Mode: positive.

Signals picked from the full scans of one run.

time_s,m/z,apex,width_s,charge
368,143.967,1.3e1,6,-
369,112.019,2.2e1,13,-
369,111.525,7.1e0,6,-
369,156.010,3.0e0,4,-
369,182.994,2.0e1,4,-
369,142.961,1.0e1,5,-
370,117.962,7.1e0,5,-
370,110.523,3.0e0,4,-
370,100.016,7.0e0,3,-
371,111.987,1.9e1,6,-
371,391.286,6.1e0,5,-
371,147.965,5.1e0,4,-
371,156.967,5.1e0,4,-
372,155.005,3.2e1,9,-
372,102.507,5.8e0,3,-
372,478.165,4.1e0,4,-
373,139.965,1.0e1,4,-
373,102.093,2.4e1,5,-
373,141.000,4.1e0,3,-
374,186.957,2.4e1,4,-
374,149.030,6.1e0,5,-
374,140.966,5.1e0,3,-
374,275.907,3.5e0,4,-
375,155.001,3.2e1,5,-
375,115.081,6.1e0,3,-
375,1724.421,3.0e0,3,-
375,128.957,4.2e1,4,-
375,112.021,2.3e1,6,-
376,287.057,3.1e1,3,-
376,689.217,2.0e1,4,-
376,110.021,2.0e1,25,-
376,201.018,1.6e1,5,-
376,689.198,2.5e1,4,-
376,149.960,7.6e0,5,-
376,243.896,4.1e0,5,-
377,430.142,3.1e1,4,-
377,179.146,1.3e1,5,-
378,165.980,4.1e0,4,-
378,103.100,4.1e0,5,-
380,186.963,2.6e1,8,-
